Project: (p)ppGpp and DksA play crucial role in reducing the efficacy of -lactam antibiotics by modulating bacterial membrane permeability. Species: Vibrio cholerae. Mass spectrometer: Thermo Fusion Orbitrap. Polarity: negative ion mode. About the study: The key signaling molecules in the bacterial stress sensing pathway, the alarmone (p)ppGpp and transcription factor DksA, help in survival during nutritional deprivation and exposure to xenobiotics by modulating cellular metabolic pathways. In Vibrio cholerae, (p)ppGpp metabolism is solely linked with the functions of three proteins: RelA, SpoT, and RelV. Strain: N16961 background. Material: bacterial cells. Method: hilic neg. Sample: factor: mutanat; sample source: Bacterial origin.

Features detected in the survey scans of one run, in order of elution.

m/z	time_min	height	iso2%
655.5521	1.05	3.1e4	-
299.0264	1.05	1.6e4	-
313.2386	1.09	5.4e4	-
289.1660	1.09	5.0e4	-
627.5207	1.09	4.2e4	-
315.2541	1.09	4.1e4	-
327.2542	1.09	3.8e4	-
777.5959	1.09	2.8e4	-
257.2120	1.09	2.4e4	-
132.9000	1.09	2.0e4	-
224.0281	1.12	4.3e4	-
467.2439	1.12	3.4e4	-
625.5049	1.12	3.0e4	-
108.9018	1.15	5.2e4	-
395.2442	1.15	3.9e4	-
110.8988	1.15	3.8e4	-
158.0610	1.15	3.5e4	-
163.0399	1.15	2.7e4	-
225.0253	1.15	2.7e4	-
177.0920	1.15	2.5e4	-
591.2813	1.17	4.7e4	-
169.0869	1.17	4.2e4	-
126.0170	1.17	3.8e4	-
167.0363	1.17	3.0e4	-
149.0094	1.17	2.3e4	-
112.9878	1.20	4.5e4	-
199.8049	1.20	3.6e4	-
672.4553	1.20	3.6e4	-
846.6621	1.20	3.0e4	-
545.2396	1.20	1.8e4	-
315.1451	1.20	1.6e4	-
156.9633	1.20	1.6e4	-
215.1289	1.20	1.6e4	-
373.1870	1.20	1.3e4	-
150.0018	1.20	1.3e4	-
359.1713	1.20	1.3e4	-
137.8917	1.20	1.2e4	-
357.1921	1.20	1.2e4	-
301.1294	1.20	9.3e3	-
155.0712	1.23	4.7e4	-
285.2073	1.23	4.0e4	-
113.0606	1.23	3.8e4	-
185.0819	1.23	3.6e4	-
199.1340	1.23	3.4e4	-
317.1607	1.23	3.4e4	-
842.5014	1.23	2.9e4	-
305.1607	1.23	2.8e4	-
141.0920	1.23	2.7e4	-
129.0192	1.23	2.5e4	-
201.1132	1.23	1.8e4	-
331.1764	1.23	1.6e4	-
303.1451	1.23	1.5e4	-
299.1500	1.23	1.3e4	-
453.2275	1.23	1.2e4	-
299.1866	1.23	1.0e4	-
111.0450	1.23	1.0e4	-
85.0293	1.23	9.8e3	-
271.1188	1.23	9.3e3	-
177.0557	1.26	4.1e4	-
185.1183	1.26	3.6e4	-
702.5085	1.26	3.4e4	-
259.1553	1.26	2.9e4	-
363.2027	1.26	2.7e4	-
257.1759	1.26	2.6e4	-
369.1921	1.26	2.6e4	-
317.1971	1.26	2.5e4	-
375.2027	1.26	2.3e4	-
243.1239	1.26	2.2e4	-
329.1607	1.26	2.1e4	-
257.1396	1.26	1.5e4	-
259.1188	1.26	1.4e4	-
227.1290	1.26	1.3e4	-
303.1814	1.26	1.2e4	-
343.1764	1.26	1.2e4	-
159.1025	1.29	5.4e4	-
145.0869	1.29	4.3e4	-
700.4907	1.29	3.3e4	-
247.0097	1.29	2.6e4	-
173.1183	1.29	2.3e4	-
273.1345	1.29	1.6e4	-
215.0925	1.29	1.5e4	-
816.5390	1.29	1.4e4	-
315.1814	1.29	1.4e4	-
127.0763	1.29	1.3e4	-
245.1396	1.29	1.1e4	-
301.2023	1.29	1.1e4	-
343.2129	1.29	1.1e4	-
125.0606	1.29	1.0e4	-
275.1502	1.29	9.3e3	-
229.1083	1.29	8.8e3	-
291.1452	1.29	6.6e3	-
357.1557	1.32	5.4e4	-
454.2845	1.32	5.3e4	-
480.3099	1.32	4.7e4	-
313.1196	1.32	4.7e4	-
676.4565	1.32	4.6e4	-
730.5032	1.32	4.6e4	-
227.0133	1.32	4.5e4	-
425.2504	1.32	3.7e4	-
165.0556	1.32	3.6e4	-
